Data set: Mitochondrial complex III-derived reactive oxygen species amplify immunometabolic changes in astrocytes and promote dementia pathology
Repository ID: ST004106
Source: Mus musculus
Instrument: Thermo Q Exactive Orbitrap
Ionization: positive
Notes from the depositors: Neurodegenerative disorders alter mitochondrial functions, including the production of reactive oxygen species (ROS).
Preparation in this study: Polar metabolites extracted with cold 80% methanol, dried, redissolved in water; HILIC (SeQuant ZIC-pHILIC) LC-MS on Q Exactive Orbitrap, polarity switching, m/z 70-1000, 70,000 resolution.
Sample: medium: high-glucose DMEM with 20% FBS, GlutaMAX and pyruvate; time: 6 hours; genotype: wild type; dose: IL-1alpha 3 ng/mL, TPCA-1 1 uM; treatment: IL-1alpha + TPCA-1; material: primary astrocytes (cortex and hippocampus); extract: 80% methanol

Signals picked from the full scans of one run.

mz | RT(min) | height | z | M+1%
298.114 | 13.26 | 4.3e4 | - | -
184.063 | 13.26 | 3.6e4 | - | -
836.614 | 13.26 | 3.4e4 | - | -
837.616 | 13.26 | 3.3e4 | 1 | 65
113.034 | 13.26 | 3.2e4 | - | -
567.061 | 13.28 | 2.6e5 | 1 | 20
732.607 | 13.28 | 5.2e4 | - | -
137.059 | 13.28 | 4.8e4 | - | -
139.086 | 13.28 | 4.1e4 | - | -
221.017 | 13.28 | 4.0e4 | - | -
227.069 | 13.28 | 3.4e4 | - | -
207.005 | 13.30 | 6.7e4 | - | -
97.028 | 13.30 | 5.2e4 | - | -
185.164 | 13.30 | 4.7e4 | - | -
142.035 | 13.30 | 4.2e4 | - | -
760.639 | 13.30 | 3.3e4 | - | -
278.063 | 13.32 | 2.9e5 | 1 | 8
912.003 | 13.32 | 1.0e5 | - | -
704.577 | 13.32 | 7.4e4 | - | -
334.124 | 13.32 | 4.7e4 | - | -
768.030 | 13.32 | 4.2e4 | - | -
809.010 | 13.32 | 4.1e4 | - | -
284.052 | 13.32 | 4.1e4 | - | -
538.082 | 13.32 | 3.8e4 | - | -
205.154 | 13.34 | 2.9e5 | - | -
243.026 | 13.34 | 2.2e5 | - | -
127.039 | 13.34 | 1.8e5 | - | -
225.015 | 13.34 | 1.8e5 | - | -
309.165 | 13.34 | 9.8e4 | - | -
118.090 | 13.34 | 5.4e4 | - | -
589.043 | 13.37 | 3.5e5 | 1 | 17
665.037 | 13.37 | 9.5e4 | - | -
502.986 | 13.37 | 3.5e4 | - | -
266.042 | 13.37 | 3.4e4 | - | -
283.018 | 13.41 | 1.5e5 | - | -
118.082 | 13.41 | 4.6e4 | - | -
206.158 | 13.41 | 3.2e4 | - | -
744.081 | 13.43 | 2.9e5 | 1 | 26
426.990 | 13.43 | 1.2e5 | - | -
611.025 | 13.43 | 7.0e4 | - | -
160.097 | 13.45 | 3.3e4 | - | -
529.986 | 13.49 | 1.9e5 | - | -
118.082 | 13.49 | 5.5e4 | - | -
645.130 | 13.53 | 4.2e4 | - | -
360.883 | 13.53 | 3.8e4 | - | -
438.854 | 13.53 | 3.7e4 | - | -
478.835 | 13.53 | 3.6e4 | - | -
436.865 | 13.55 | 1.3e5 | 1 | 14
416.859 | 13.55 | 7.1e4 | - | -
158.922 | 13.55 | 4.8e4 | - | -
353.920 | 13.55 | 4.7e4 | - | -
460.822 | 13.55 | 4.5e4 | - | -
433.886 | 13.55 | 4.0e4 | - | -
338.901 | 13.55 | 3.8e4 | - | -
414.883 | 13.58 | 2.7e5 | 1 | 13
134.045 | 13.58 | 1.8e5 | - | -
240.924 | 13.58 | 1.5e5 | - | -
416.872 | 13.58 | 1.3e5 | - | -
336.893 | 13.58 | 1.2e5 | - | -
380.857 | 13.58 | 1.2e5 | - | -
358.875 | 13.58 | 1.1e5 | - | -
438.841 | 13.58 | 1.0e5 | - | -
458.847 | 13.58 | 4.3e4 | - | -
456.839 | 13.58 | 3.4e4 | - | -
177.050 | 13.60 | 2.0e5 | - | -
199.032 | 13.60 | 6.6e4 | - | -
369.249 | 13.62 | 9.8e4 | 1 | 20
627.199 | 13.62 | 8.5e4 | 1 | 25
402.977 | 13.62 | 3.6e4 | - | -
375.114 | 13.62 | 3.4e4 | - | -
261.036 | 13.64 | 4.2e5 | 1 | 6
176.037 | 13.64 | 2.6e5 | - | -
263.087 | 13.66 | 1.7e5 | - | -
295.996 | 13.66 | 1.2e5 | - | -
426.006 | 13.68 | 6.0e4 | - | -
185.128 | 13.68 | 3.3e4 | - | -
105.074 | 13.70 | 5.0e4 | - | -
120.048 | 13.70 | 3.4e4 | - | -
404.025 | 13.72 | 3.5e5 | 1 | 11
70.570 | 13.72 | 3.3e4 | - | -
248.076 | 13.74 | 2.3e5 | 1 | 14
147.113 | 13.74 | 2.2e5 | - | -
340.080 | 13.74 | 1.1e5 | - | -
657.122 | 13.74 | 8.6e4 | 1 | 27
733.103 | 13.74 | 6.8e4 | 1 | 48
306.075 | 13.74 | 6.1e4 | - | -
831.082 | 13.74 | 3.8e4 | - | -
319.113 | 13.74 | 3.4e4 | - | -
310.086 | 13.77 | 2.7e5 | 1 | 8
298.187 | 13.77 | 1.5e5 | - | -
179.048 | 13.77 | 6.4e4 | - | -
651.114 | 13.77 | 5.2e4 | - | -
308.072 | 13.77 | 4.1e4 | - | -
357.249 | 13.79 | 2.6e5 | 1 | 20
366.096 | 13.79 | 2.5e5 | 1 | 15
249.071 | 13.79 | 7.4e4 | - | -
179.128 | 13.79 | 6.8e4 | - | -
248.142 | 13.79 | 6.0e4 | - | -
324.085 | 13.79 | 5.1e4 | - | -
323.078 | 13.79 | 3.9e4 | - | -
192.050 | 13.81 | 2.1e5 | - | -
588.073 | 13.81 | 5.8e4 | - | -
821.131 | 13.81 | 5.6e4 | - | -
799.150 | 13.83 | 8.1e4 | - | -
182.021 | 13.85 | 4.9e4 | - | -
204.026 | 13.87 | 2.0e5 | - | -
228.026 | 13.87 | 1.3e5 | - | -
140.995 | 13.87 | 1.2e5 | - | -
304.024 | 13.87 | 8.7e4 | - | -
118.082 | 13.87 | 4.2e4 | - | -
556.137 | 13.89 | 1.3e5 | 1 | 24
404.922 | 13.89 | 9.7e4 | - | -
416.956 | 13.89 | 9.6e4 | - | -
394.974 | 13.89 | 9.2e4 | - | -
372.992 | 13.89 | 7.6e4 | - | -
140.011 | 13.89 | 5.7e4 | - | -
347.972 | 13.89 | 5.4e4 | - | -
326.933 | 13.89 | 4.4e4 | - | -
504.888 | 13.89 | 4.1e4 | - | -
264.977 | 13.89 | 3.8e4 | - | -
251.069 | 13.89 | 3.3e4 | - | -
230.964 | 13.91 | 1.8e5 | - | -
328.940 | 13.91 | 1.1e5 | - | -
344.943 | 13.91 | 4.7e4 | - | -
271.990 | 13.91 | 4.1e4 | - | -
502.899 | 13.91 | 3.4e4 | - | -
426.904 | 13.93 | 3.7e4 | - | -
366.925 | 13.96 | 6.2e4 | - | -
246.938 | 13.96 | 3.6e4 | - | -
350.922 | 13.98 | 4.2e4 | - | -
524.881 | 13.98 | 3.4e4 | - | -
442.146 | 14.00 | 4.6e5 | 1 | 28
238.038 | 14.00 | 1.6e5 | - | -
464.128 | 14.00 | 1.0e5 | - | -
295.093 | 14.00 | 6.7e4 | - | -
218.149 | 14.00 | 6.1e4 | - | -
305.097 | 14.02 | 1.6e5 | - | -
330.072 | 14.02 | 9.5e4 | - | -
327.079 | 14.02 | 9.0e4 | - | -
590.088 | 14.06 | 6.9e4 | - | -
478.835 | 14.06 | 3.7e4 | - | -
436.865 | 14.11 | 1.1e5 | 1 | 12
338.901 | 14.11 | 3.7e4 | - | -
142.948 | 14.13 | 4.3e5 | - | -
183.974 | 14.13 | 1.5e5 | - | -
240.924 | 14.13 | 1.4e5 | - | -
380.857 | 14.13 | 1.2e5 | - | -
379.915 | 14.13 | 1.0e5 | - | -
416.871 | 14.13 | 9.6e4 | - | -
300.891 | 14.13 | 5.4e4 | - | -
460.836 | 14.13 | 5.0e4 | - | -
412.894 | 14.13 | 3.9e4 | - | -
496.959 | 14.13 | 3.5e4 | - | -
377.000 | 14.15 | 2.3e5 | - | -
262.906 | 14.15 | 1.6e5 | - | -
458.847 | 14.15 | 7.2e4 | - | -
158.922 | 14.15 | 5.1e4 | - | -
360.883 | 14.15 | 4.3e4 | - | -
372.045 | 14.19 | 1.6e5 | - | -
263.087 | 14.19 | 1.3e5 | - | -
164.930 | 14.19 | 5.6e4 | - | -
438.854 | 14.19 | 4.3e4 | - | -
322.965 | 14.19 | 3.9e4 | - | -
221.149 | 14.19 | 3.2e4 | - | -
191.139 | 14.22 | 1.2e5 | - | -
291.082 | 14.22 | 1.1e5 | - | -
313.063 | 14.22 | 7.3e4 | - | -
243.983 | 14.22 | 5.0e4 | - | -
249.071 | 14.30 | 2.7e5 | 1 | 9
212.953 | 14.30 | 1.2e5 | - | -
271.053 | 14.30 | 4.8e4 | - | -
386.912 | 14.30 | 4.6e4 | - | -
262.897 | 14.30 | 3.2e4 | - | -
132.077 | 14.33 | 3.2e5 | - | -
724.877 | 14.35 | 6.6e4 | - | -
348.914 | 14.35 | 3.9e4 | - | -
702.897 | 14.37 | 1.3e5 | 1 | 29
310.920 | 14.37 | 6.9e4 | - | -
775.210 | 14.37 | 5.6e4 | - | -
674.928 | 14.37 | 5.4e4 | - | -
794.884 | 14.37 | 3.2e4 | - | -
190.971 | 14.39 | 2.7e5 | - | -
772.903 | 14.39 | 5.2e4 | - | -
246.966 | 14.39 | 4.8e4 | - | -
569.953 | 14.39 | 3.5e4 | - | -
210.016 | 14.41 | 2.5e5 | - | -
186.016 | 14.41 | 1.9e5 | - | -
192.005 | 14.41 | 1.2e5 | - | -
626.903 | 14.41 | 9.3e4 | 1 | 24
231.998 | 14.41 | 6.1e4 | - | -
150.979 | 14.41 | 5.6e4 | - | -
669.983 | 14.41 | 4.1e4 | - | -
506.943 | 14.43 | 2.6e5 | 1 | 27
604.920 | 14.43 | 2.2e5 | 1 | 24
444.031 | 14.43 | 2.1e5 | 1 | 11
524.955 | 14.43 | 1.7e5 | - | -
564.997 | 14.43 | 1.4e5 | 1 | 21
528.940 | 14.43 | 1.0e5 | - | -
541.981 | 14.43 | 7.1e4 | - | -
990.913 | 14.43 | 5.9e4 | - | -
